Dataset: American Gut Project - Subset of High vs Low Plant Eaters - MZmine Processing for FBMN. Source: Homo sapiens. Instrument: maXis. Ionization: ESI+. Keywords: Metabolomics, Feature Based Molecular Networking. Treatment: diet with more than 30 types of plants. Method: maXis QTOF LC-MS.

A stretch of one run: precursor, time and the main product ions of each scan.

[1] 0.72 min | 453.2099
453.2099 100
451.2151 28
188.0699 10
205.0974 6
146.0595 5
189.0731 3
393.2104 3
118.0637 2
147.1133 2
144.0790 1

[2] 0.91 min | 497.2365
497.2350 100
495.2389 27
437.2308 6
438.2376 2
130.0944 1
91.0599 1
213.1398 1
197.1328 1
495.1686 1
126.0911 1

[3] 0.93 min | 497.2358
497.2354 100
495.2438 31
437.2354 6
438.2394 2
269.1379 2
267.1196 2
120.0779 1
170.0947 1
178.0610 1
149.1316 1

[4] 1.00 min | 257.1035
257.1035 100
210.1114 74
205.0175 54
235.0925 44
239.1519 42
182.0631 40
138.0316 37
179.0010 36
221.1574 36
196.0816 33

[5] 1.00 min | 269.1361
224.1185 100
149.1304 68
251.1248 63
157.0463 55
81.0675 48
267.1754 47
120.0806 45
143.0602 45
252.1678 44
135.1155 41

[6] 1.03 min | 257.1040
257.1060 100
182.0610 94
147.0366 49
89.0602 47
178.9992 36
204.0717 36
160.0456 32
205.0161 30
235.0892 25
159.0499 22

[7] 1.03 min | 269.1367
269.1379 100
193.1224 30
159.0891 19
131.0886 19
159.1170 18
250.0961 18
196.0902 17
107.0849 17
267.1181 14
222.1473 14

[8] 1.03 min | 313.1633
313.1601 100
296.1953 51
311.1518 36
311.2144 35
109.0656 33
91.0548 28
86.0970 21
251.0824 21
252.1724 21
175.0910 20

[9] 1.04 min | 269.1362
269.1344 100
253.0925 17
267.1592 15
232.1620 11
245.0098 10
192.1433 10
250.1164 10
116.0525 8
222.0688 8
108.0332 8

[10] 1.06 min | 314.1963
296.1958 100
240.1600 55
169.0723 52
269.1693 52
185.1289 51
208.0881 48
173.1363 46
176.1607 46
278.1814 46
137.0968 45

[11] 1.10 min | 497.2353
495.2407 100
497.2368 92
437.2372 10
438.2388 2

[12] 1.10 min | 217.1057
217.1044 100
188.0903 12
173.0835 11
119.0846 10
144.0597 10
193.0224 10
131.9778 10
193.1096 10
194.0687 10
207.9471 10

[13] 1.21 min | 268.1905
268.1919 100
251.1257 11
249.1975 9
84.0801 8
123.0415 7
247.0241 7
192.1125 7
148.0619 7
205.0347 7
136.0148 6

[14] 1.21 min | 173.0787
173.0770 100
150.0146 27
144.9801 17
76.0388 13
142.0432 10
113.0894 10
143.9984 9
154.9393 9
99.0795 9
120.9715 8

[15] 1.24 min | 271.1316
271.1322 100
177.1252 22
207.0500 21
195.1377 19
269.1923 14
163.0312 13
265.0372 12
226.0724 11
253.1165 11
93.0703 9

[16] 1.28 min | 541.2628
541.2631 100
539.2666 54
481.2614 7
377.1477 5
243.0874 4
482.2673 3
370.1530 2
145.0790 2
207.0986 2
339.0820 2

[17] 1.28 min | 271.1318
271.1284 100
181.0325 12
253.1000 11
207.0532 10
269.1918 9
163.0289 9
208.1476 8
249.1325 8
179.1115 7
139.0570 7

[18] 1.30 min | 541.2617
541.2608 100
539.2647 37
481.2569 9
377.1427 4
243.0844 3
482.2677 2
215.1401 2
538.1957 2
493.8925 2
340.2003 2

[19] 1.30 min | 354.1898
354.1899 100
336.1799 30
352.1656 13
132.0815 11
187.0573 10
164.1082 10
162.0915 8
150.0939 7
352.2310 7
135.0903 7

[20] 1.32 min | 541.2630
541.2614 100
539.2667 54
481.2613 10
538.2778 6
377.1406 4
539.2097 4
219.0435 2
201.0651 2
120.0810 2
270.9980 2

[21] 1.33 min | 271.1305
271.1295 100
247.0224 6
207.0555 6
269.1920 5
249.1211 4
145.0154 4
181.0352 4
189.0395 4
251.0776 3
265.0344 3

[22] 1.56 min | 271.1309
271.1277 100
76.0395 22
110.0754 15
219.1349 15
251.0821 14
205.9947 12
193.0798 12
85.0640 11
170.0633 11
164.1078 11

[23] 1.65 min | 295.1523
295.1515 100
293.1429 85
239.1643 17
211.1296 12
221.1502 9
271.1329 8
89.0583 7
137.0615 6
86.0949 6
109.0995 5

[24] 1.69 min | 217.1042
217.1035 100
99.0417 11
167.0702 11
186.1255 10
88.9500 9
177.0627 9
84.0805 8
105.0319 7
116.9849 7
145.0635 7

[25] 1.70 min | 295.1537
295.1510 100
293.1374 87
171.0591 21
87.0430 20
239.1683 18
262.1448 18
183.0786 18
124.0814 17
151.1213 17
97.0669 17

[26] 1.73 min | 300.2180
300.2201 100
263.1635 23
282.2090 22
284.2155 19
264.1953 18
95.0869 16
160.0502 16
233.0768 15
204.0679 14
265.1788 14

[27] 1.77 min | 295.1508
293.1436 100
295.1532 79
95.0858 26
277.0894 20
239.1624 18
86.0952 15
161.0660 12
233.0680 12
286.1380 12
269.0107 12

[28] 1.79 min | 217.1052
217.1014 100
135.1172 15
126.0366 13
119.0852 12
199.1155 12
99.0452 11
210.0862 11
76.0378 11
121.0988 11
204.0213 11

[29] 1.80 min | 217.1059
217.1035 100
144.0551 10
136.0742 10
170.0828 9
135.1223 9
126.9702 8
162.9583 8
176.9868 8
185.9835 8
155.9709 7

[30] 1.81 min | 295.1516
293.1440 100
295.1518 52
89.0595 11
133.0844 7
233.0740 7
251.0817 7
271.1305 5
286.1349 5
216.1065 5
225.0570 5
